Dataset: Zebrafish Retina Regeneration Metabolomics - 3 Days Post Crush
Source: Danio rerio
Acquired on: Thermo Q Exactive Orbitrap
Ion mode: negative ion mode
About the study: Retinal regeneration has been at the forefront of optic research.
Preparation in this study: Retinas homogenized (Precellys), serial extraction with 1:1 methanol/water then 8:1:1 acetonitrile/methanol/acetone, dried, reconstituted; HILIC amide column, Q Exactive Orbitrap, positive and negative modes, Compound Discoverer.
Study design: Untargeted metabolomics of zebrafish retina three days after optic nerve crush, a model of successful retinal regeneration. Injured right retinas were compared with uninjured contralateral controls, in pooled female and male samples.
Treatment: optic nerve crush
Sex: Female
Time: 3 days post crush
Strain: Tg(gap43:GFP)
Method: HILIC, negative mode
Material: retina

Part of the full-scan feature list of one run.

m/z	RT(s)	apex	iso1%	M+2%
103.003	369	1.4e5	-	-
119.946	371	1.3e5	-	-
271.999	371	1.1e5	-	-
417.323	371	5.4e4	-	-
232.931	371	3.9e4	-	-
239.040	371	2.9e4	-	-
219.007	371	2.6e4	-	-
258.978	371	2.4e4	-	-
116.930	372	1.4e5	-	-
121.943	372	5.3e4	-	-
116.079	372	3.3e4	-	-
136.862	374	4.8e4	-	-
176.895	374	3.5e4	-	-
447.849	374	2.7e4	-	-
175.061	375	4.7e4	-	-
212.021	375	4.4e4	-	-
203.020	375	3.2e4	-	-
173.009	375	2.8e4	-	-
116.932	375	2.6e4	-	-
211.931	376	1.0e5	-	-
132.953	376	5.9e4	-	-
186.158	376	3.4e4	-	-
234.983	376	3.4e4	-	-
92.024	376	2.9e4	-	-
92.927	376	2.7e4	-	-
132.867	378	1.5e5	-	-
129.018	379	1.8e5	-	-
78.918	379	3.3e4	-	-
147.092	379	2.8e4	-	-
332.851	379	2.7e4	-	-
152.986	380	2.4e5	-	-
375.895	380	7.0e4	-	-
175.024	380	4.7e4	-	-
232.931	380	4.1e4	-	-
250.982	381	1.0e5	-	-
194.910	381	4.9e4	-	-
506.816	381	3.0e4	-	-
116.930	382	1.4e5	-	-
126.019	382	4.0e4	-	-
355.979	382	3.0e4	-	-
288.917	382	2.7e4	-	-
270.004	383	2.5e5	-	-
452.873	383	6.3e4	-	-
172.961	384	4.8e4	-	-
173.004	384	4.1e4	-	-
408.871	384	4.0e4	-	-
257.016	384	2.5e4	-	-
133.076	385	3.2e4	-	-
424.857	385	2.8e4	-	-
392.906	386	2.2e5	-	-
572.807	386	1.0e5	-	-
172.954	386	4.5e4	-	-
149.060	386	4.2e4	-	-
314.874	386	3.3e4	-	-
118.022	386	2.8e4	-	-
172.105	386	2.8e4	-	-
161.045	387	8.4e4	-	-
154.998	387	4.0e4	-	-
239.872	387	3.2e4	-	-
172.953	388	5.5e4	-	-
215.033	388	5.0e4	-	-
316.925	388	4.3e4	-	-
335.939	388	4.3e4	-	-
252.979	388	4.1e4	-	-
143.034	388	3.3e4	-	-
449.824	388	3.0e4	-	-
512.840	389	1.3e5	-	-
348.866	389	1.1e5	-	-
134.865	389	6.3e4	-	-
179.056	389	4.8e4	-	-
316.928	389	3.2e4	-	-
632.828	389	2.8e4	-	-
574.804	389	2.7e4	-	-
444.864	389	2.5e4	-	-
494.829	390	8.4e4	-	-
145.013	390	5.9e4	-	-
239.077	390	5.6e4	-	-
257.961	390	4.8e4	-	-
165.055	390	3.5e4	-	-
410.828	390	2.7e4	-	-
233.983	391	3.7e4	-	-
300.022	391	3.5e4	-	-
354.856	391	3.2e4	-	-
168.030	391	3.1e4	-	-
125.899	391	2.9e4	-	-
196.025	391	2.9e4	-	-
381.010	391	2.2e4	-	-
315.928	392	1.3e5	-	-
217.046	392	5.0e4	-	-
367.887	392	3.7e4	-	-
319.028	393	5.2e4	-	-
513.839	393	4.4e4	-	-
295.921	393	4.1e4	-	-
199.097	393	3.5e4	-	-
69.008	393	2.8e4	-	-
435.862	394	8.9e4	-	-
393.905	394	6.7e4	-	-
392.852	394	4.7e4	-	-
194.111	394	4.0e4	-	-
136.862	394	3.9e4	-	-
158.090	394	3.0e4	-	-
99.925	395	1.3e5	-	-
412.825	395	7.5e4	-	-
130.050	395	6.0e4	-	-
328.960	395	4.8e4	-	-
123.055	395	4.5e4	-	-
232.931	395	4.4e4	-	-
313.907	395	3.8e4	-	-
395.919	395	3.0e4	-	-
468.838	395	3.0e4	-	-
346.879	397	1.2e5	-	-
436.859	397	6.4e4	-	-
132.953	397	6.4e4	-	-
156.027	397	5.8e4	-	-
394.906	397	5.3e4	-	-
510.811	397	4.2e4	-	-
334.939	398	1.9e5	-	-
144.074	398	2.2e4	-	-
366.822	399	4.0e4	-	-
127.049	399	3.7e4	-	-
514.837	399	3.7e4	-	-
408.871	399	3.4e4	-	-
116.021	399	3.2e4	-	-
430.870	399	3.2e4	-	-
453.904	399	2.5e4	-	-
316.983	401	4.9e4	-	-
318.975	401	3.6e4	-	-
201.957	401	3.4e4	-	-
203.031	401	3.4e4	-	-
125.899	401	3.2e4	-	-
213.150	401	3.2e4	-	-
128.004	401	3.1e4	-	-
256.962	402	2.5e5	-	-
371.923	402	7.2e4	-	-
232.920	402	5.4e4	-	-
254.882	402	3.2e4	-	-
270.927	402	2.4e4	-	-
155.004	403	3.8e4	-	-
573.806	403	3.6e4	-	-
130.058	403	3.5e4	-	-
119.036	403	3.5e4	-	-
133.076	403	3.1e4	-	-
470.829	404	7.3e4	-	-
376.892	404	4.9e4	-	-
74.024	404	4.1e4	-	-
236.980	404	3.2e4	-	-
92.024	404	3.0e4	-	-
431.836	405	1.0e5	-	-
99.008	405	9.7e4	-	-
116.931	405	6.0e4	-	-
340.968	405	5.9e4	-	-
219.007	405	3.3e4	-	-
448.847	406	2.1e5	31	-
432.833	406	7.2e4	-	-
172.961	406	5.0e4	-	-
448.826	406	4.2e4	-	-
191.983	406	2.7e4	-	-
262.990	407	2.3e5	-	-
509.813	407	6.7e4	-	-
99.007	408	8.8e4	-	-
235.921	408	8.8e4	-	-
336.952	408	7.4e4	-	-
191.092	408	3.5e4	-	-
161.009	408	3.4e4	-	-
160.892	408	3.0e4	-	-
352.858	409	2.2e5	-	-
132.953	409	6.8e4	-	-
550.770	409	4.1e4	-	-
252.884	409	4.0e4	-	-
157.061	409	3.7e4	-	-
142.040	409	3.2e4	-	-
203.020	409	2.8e4	-	-
395.919	409	2.6e4	-	-
248.974	410	1.1e5	-	-
218.963	410	9.9e4	-	-
413.930	410	7.2e4	-	-
104.034	410	5.6e4	-	-
172.953	410	4.8e4	-	-
125.023	410	3.2e4	-	-
182.988	411	2.5e5	-	-
107.044	411	1.7e5	-	-
366.887	411	1.4e5	-	-
314.896	411	4.9e4	-	-
118.050	411	4.4e4	-	-
134.894	411	4.0e4	-	-
410.828	411	3.2e4	-	-
76.969	412	9.3e4	-	-
278.001	412	7.1e4	-	-
232.930	412	4.8e4	-	-
172.961	412	4.8e4	-	-
490.803	412	4.1e4	-	-
310.912	412	3.9e4	-	-
193.098	412	3.8e4	-	-
293.950	412	3.2e4	-	-
258.978	412	2.9e4	-	-
332.851	412	2.9e4	-	-
281.011	413	5.2e4	-	-
263.990	413	3.5e4	-	-
294.950	413	3.2e4	-	-
192.988	413	3.1e4	-	-
